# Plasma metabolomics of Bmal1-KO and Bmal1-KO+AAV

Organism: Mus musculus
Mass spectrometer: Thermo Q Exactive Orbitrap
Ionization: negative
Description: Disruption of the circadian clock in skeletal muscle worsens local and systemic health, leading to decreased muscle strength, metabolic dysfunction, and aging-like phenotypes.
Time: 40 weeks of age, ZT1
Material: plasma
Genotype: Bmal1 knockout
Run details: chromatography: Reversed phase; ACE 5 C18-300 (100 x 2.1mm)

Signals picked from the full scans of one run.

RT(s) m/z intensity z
123 191.019 2.2e7 1
123 201.051 2.2e6 1
125 151.007 6.3e6 1
126 229.046 1.5e6 1
126 130.051 2.2e6 1
127 176.002 1.1e6 1
132 115.003 1.0e7 1
132 182.991 1.1e6 1
134 229.046 2.4e6 1
137 229.069 9.4e6 1
137 171.027 8.0e6 -
137 103.040 1.1e8 1
138 215.073 1.0e6 1
141 130.087 9.9e6 1
141 198.074 2.8e6 1
142 188.056 1.5e6 1
143 133.050 1.1e6 1
144 130.051 6.6e6 1
144 159.030 9.6e5 -
145 229.069 1.8e6 1
145 121.044 9.0e6 1
145 147.030 9.8e5 -
147 249.007 9.4e5 -
147 258.031 1.2e6 1
148 117.019 1.9e8 1
148 99.008 2.5e6 1
148 257.027 1.3e7 -
148 73.029 6.1e6 1
150 243.048 2.7e6 1
151 103.040 5.3e7 1
152 181.036 1.1e6 1
152 229.069 2.7e6 1
152 171.027 3.7e6 1
156 371.120 1.5e6 1
157 185.056 5.4e7 1
157 253.044 3.3e6 1
157 141.067 1.4e6 1
159 130.087 1.4e7 1
159 198.074 3.6e6 1
160 173.009 1.9e6 -
160 129.019 9.7e5 1
162 189.040 1.3e7 1
169 188.002 9.1e6 1
183 279.038 6.4e6 1
183 357.055 1.0e6 -
183 174.956 1.2e6 -
183 243.062 4.6e7 1
183 289.067 1.8e7 1
183 311.049 3.0e6 1
184 333.093 2.4e6 1
189 285.061 2.9e6 1
193 161.045 2.3e6 1
194 115.040 5.0e6 1
214 88.988 4.3e6 -
214 180.066 6.5e7 1
214 383.122 8.4e6 1
214 186.086 5.3e6 1
214 389.142 1.3e6 1
215 248.054 4.1e6 1
218 263.023 1.1e6 1
244 145.050 2.0e6 1
263 117.056 2.1e6 1
275 144.066 1.6e7 1
276 212.054 1.9e6 -
287 142.051 2.0e6 1
288 273.072 4.3e6 1
288 227.067 4.4e6 -
302 131.035 4.2e6 1
316 117.056 5.6e6 1
317 185.043 9.5e5 1
341 117.056 1.3e6 1
345 177.077 1.6e6 1
353 182.046 5.0e6 1
357 117.056 2.3e6 1
363 267.073 1.1e6 1
363 245.114 1.0e6 1
367 324.072 2.5e6 1
371 117.056 2.3e7 1
371 185.043 2.4e6 1
372 257.100 1.9e6 1
372 283.068 1.1e6 1
374 176.038 2.0e6 1
378 131.035 2.6e6 1
379 203.002 1.3e6 1
379 232.059 1.2e7 1
379 683.266 1.2e6 -
379 164.072 1.1e8 1
379 170.091 7.4e6 1
379 147.045 1.6e6 1
379 351.132 1.9e6 1
380 206.996 9.6e5 1
382 315.083 1.2e6 1
384 347.098 1.1e6 1
385 340.103 4.2e6 1
389 220.065 9.5e5 1
390 202.018 1.3e6 1
394 207.077 1.4e6 1
394 190.051 1.1e6 1
395 158.082 1.3e6 1
397 283.068 3.4e6 1
400 243.135 1.3e6 1
402 277.059 1.9e6 1
402 287.088 9.5e6 1
402 241.083 7.2e6 1
402 218.103 1.8e7 1
402 286.090 1.7e6 -
403 182.046 1.2e6 1
409 244.028 1.8e6 1
411 158.082 1.2e6 1
412 188.986 2.9e7 1
416 179.035 1.9e6 -
418 152.035 1.0e6 1
418 129.056 2.3e7 1
418 197.043 1.7e6 1
425 176.038 1.1e6 -
425 309.109 1.1e6 1
428 232.976 1.2e6 1
429 156.067 4.9e6 1
429 158.082 1.7e7 1
429 226.069 1.6e6 1
430 217.028 1.2e7 1
430 239.010 2.1e6 1
431 145.050 2.8e6 1
431 233.012 1.3e6 1
435 158.082 1.5e6 1
435 261.007 1.1e6 1
438 93.033 1.5e6 1
438 240.978 2.3e6 -
439 172.991 1.3e8 1
439 368.971 4.1e6 1
439 357.082 1.4e6 1
439 156.066 1.7e6 1
439 217.017 1.1e6 1
446 190.054 3.9e6 1
448 158.082 1.4e7 1
448 226.069 1.5e6 1
449 251.103 1.2e6 1
450 259.129 4.7e6 1
453 324.072 1.1e6 1
453 125.024 1.2e6 1
454 173.039 1.7e6 1
455 129.056 2.2e7 1
455 197.043 1.8e6 1
456 230.996 1.9e7 1
456 252.978 1.8e6 1
457 205.108 1.1e6 1
459 249.038 2.9e6 1
459 181.050 3.2e7 1
459 385.090 1.5e6 1
459 151.040 1.1e6 1
460 261.007 1.4e7 1
460 242.049 1.9e6 1
460 282.989 1.5e6 1
464 174.956 1.2e6 -
464 230.997 1.9e6 1
466 254.012 1.9e6 1
466 175.984 3.5e6 1
467 222.077 3.4e6 1
467 188.093 7.7e6 1
467 131.071 6.5e6 1
467 286.002 5.6e6 1
467 248.096 1.7e6 1
467 206.101 1.1e8 1
467 413.209 5.7e6 1
467 261.007 5.5e6 1
467 435.191 2.5e6 1
467 205.095 1.4e6 -
467 432.172 6.1e6 1
467 274.088 4.2e6 -
468 230.012 1.2e6 1
468 410.191 1.5e7 1
468 116.050 1.8e6 -
468 203.083 1.5e8 1
468 407.172 1.0e7 1
468 429.154 4.5e6 1
468 230.103 2.4e6 1
468 229.155 1.1e6 1
469 271.070 6.0e6 1
469 173.986 1.5e6 1
469 221.990 1.4e6 1
469 231.992 3.2e6 1
469 371.098 1.0e6 -
469 213.077 9.7e5 1
469 227.997 2.2e6 1
472 269.066 3.0e6 1
472 188.035 2.0e6 1
475 247.028 1.3e6 1
476 169.014 3.4e6 1
476 293.114 2.6e6 1
479 258.991 1.2e6 1
481 131.071 1.3e7 1
481 199.059 1.7e6 1
481 162.056 1.0e6 1
483 336.072 5.5e6 1
483 159.066 4.6e6 1
483 261.007 1.1e6 1
484 245.012 9.5e5 1
485 319.139 1.2e6 1
486 230.996 9.4e5 1
487 206.046 2.4e6 1
487 275.023 2.3e6 1
488 308.098 1.3e6 1
488 178.051 1.1e8 1
488 246.038 6.1e6 1
488 379.090 3.2e6 1
488 357.109 2.2e6 1
488 134.061 1.9e6 1
491 222.026 6.2e6 1
491 170.082 1.7e6 1
492 131.071 5.7e6 1
493 239.997 3.4e6 1
494 245.012 1.8e7 1
494 266.994 1.7e6 1
494 308.077 4.0e6 1
495 172.098 2.3e6 1
495 162.839 2.9e6 1
496 160.842 3.1e6 -
496 197.808 1.4e6 -
496 195.811 1.1e6 -
496 279.989 4.8e6 -
496 446.993 4.8e6 1
496 261.007 1.6e6 1
497 212.002 2.6e8 1
497 470.069 3.1e6 1
497 425.011 3.0e6 1
497 79.956 2.6e6 -
497 291.959 1.9e6 1
497 259.072 1.1e6 1
497 551.097 3.0e6 1
497 218.101 1.8e6 1
498 338.088 1.3e7 1
498 215.082 2.6e6 1
498 258.991 6.8e6 1
498 360.070 9.5e5 1
501 273.007 3.7e6 1
501 242.013 1.4e7 1
501 201.113 7.6e6 1
503 178.051 2.0e6 -
503 229.144 1.0e6 1
503 165.019 1.7e6 1
506 186.113 1.1e6 1
507 172.098 1.5e7 1
507 240.085 1.4e6 1
509 192.066 6.1e7 1
509 260.054 4.8e6 1
509 385.140 1.3e6 1
509 407.122 1.1e6 1
509 74.024 9.9e5 1
509 204.070 4.1e6 1
509 181.054 1.2e6 -
510 182.082 1.4e6 1
511 184.098 4.0e6 1
512 495.119 1.4e6 1
512 202.108 1.7e6 1
513 293.016 1.2e6 1
513 289.038 1.5e6 1
514 163.040 1.0e6 1
514 171.066 2.4e6 1
515 203.002 3.0e6 1
516 172.098 8.9e6 1
516 204.070 1.3e6 1
518 202.108 2.0e6 1
519 190.051 5.5e6 1
522 240.085 1.1e6 1
522 165.055 9.5e5 1
522 172.098 2.8e7 1
522 254.994 2.6e6 1
523 397.002 5.0e6 1
523 442.078 1.6e6 1
523 79.956 1.2e6 -
523 187.007 2.9e8 1
523 232.082 5.6e7 1
523 158.009 1.1e7 1
523 107.049 3.6e6 1
523 300.070 1.4e6 -
523 420.077 1.4e6 1
524 283.082 3.6e7 1
524 351.069 2.0e6 1
525 173.082 5.4e6 1
526 151.040 2.8e6 1
526 121.029 2.5e6 1
527 336.072 1.3e6 1
528 249.088 1.2e6 1
530 209.045 4.3e6 1
534 153.019 1.1e7 1
534 329.027 1.0e6 1
536 165.055 4.5e6 1
538 206.082 7.3e6 1
544 231.077 3.4e6 1
544 216.124 1.5e6 1
545 222.023 2.6e6 1
545 236.092 2.0e6 1
546 253.017 4.7e6 1
548 163.040 1.3e6 1
552 197.082 1.9e6 1
554 206.082 2.5e7 1
554 274.069 2.4e6 1
556 202.051 1.1e6 1
562 251.130 9.6e5 1
562 268.155 5.9e6 1
562 164.035 1.9e6 1
563 245.093 5.7e6 1
563 297.097 2.1e7 1
563 365.085 1.7e6 1
563 217.017 1.7e6 1
564 199.007 1.1e7 1
565 187.097 9.9e6 1
565 209.079 1.0e6 1
565 204.066 2.2e7 1
565 272.054 2.1e6 1
567 333.007 1.2e6 1
568 514.284 1.6e6 1
569 186.113 2.4e6 1
571 201.022 1.3e8 1
571 269.010 3.6e6 1
572 425.034 1.9e6 1
572 121.065 1.5e6 1
572 417.118 3.1e6 1
574 204.066 2.5e7 1
574 160.077 1.0e6 1
574 272.054 2.1e6 1
574 275.095 1.9e6 1
574 186.113 1.2e6 1
576 612.330 9.6e5 2
576 514.283 1.9e6 1
582 275.095 1.0e6 1
585 199.097 1.8e6 1
585 121.029 9.6e5 1
587 198.113 7.5e6 1
593 321.043 2.7e7 1
593 198.113 8.9e6 1
593 389.031 1.6e6 1
593 159.102 9.5e6 1
593 227.090 1.1e6 1
595 144.045 1.7e7 1
596 201.113 2.3e6 1
602 201.113 2.5e6 1
602 309.101 5.5e6 1
602 303.127 2.9e6 1
602 514.284 1.9e6 1
603 433.113 2.9e6 1
606 393.228 2.3e6 1
606 174.956 1.4e6 -
609 209.036 2.8e6 1
609 305.088 1.9e7 1
609 304.081 1.5e6 -
610 141.049 1.3e8 1
610 140.043 5.6e6 -
610 97.059 1.2e6 1
610 444.157 2.1e6 1
611 206.045 1.9e8 1
611 280.118 1.1e8 1
611 561.244 2.1e7 1
611 583.226 1.3e7 1
611 163.040 4.9e6 1
611 119.050 4.1e6 1
611 261.043 3.3e6 1
611 91.003 3.8e6 -
611 137.024 2.3e6 1
612 348.106 6.0e6 1
613 319.129 1.8e6 1
613 305.088 1.9e6 1
614 173.118 4.6e6 1
614 200.129 4.1e6 1
621 174.956 1.3e6 -
622 308.005 2.2e6 1
625 159.102 1.9e6 1
632 200.129 1.7e6 1
635 309.101 1.8e6 1
636 215.129 1.6e6 1
638 222.113 1.0e6 1
640 229.144 1.1e6 1
642 242.176 1.6e6 1
645 257.176 1.2e6 1
647 157.087 1.7e6 1
648 112.985 5.4e6 -
648 391.212 1.2e7 1
655 222.113 4.3e6 1
661 229.144 1.2e6 1
664 156.066 5.0e7 1
664 230.139 2.2e7 1
664 298.127 5.2e6 1
664 483.268 1.7e6 1
664 453.285 1.1e6 1
665 187.134 2.0e6 1
667 329.233 1.0e6 1
669 344.153 3.5e6 1
669 229.144 2.0e6 1
674 335.059 1.7e6 1
674 359.189 1.3e6 1
674 329.233 1.0e6 1
678 179.071 2.1e6 1
682 185.118 1.1e6 1
687 226.145 3.1e6 1
689 187.134 5.0e6 1
690 188.951 1.9e6 1
691 250.145 1.1e6 1
694 332.111 6.9e6 1
695 529.255 3.6e7 1
695 551.236 1.4e7 1
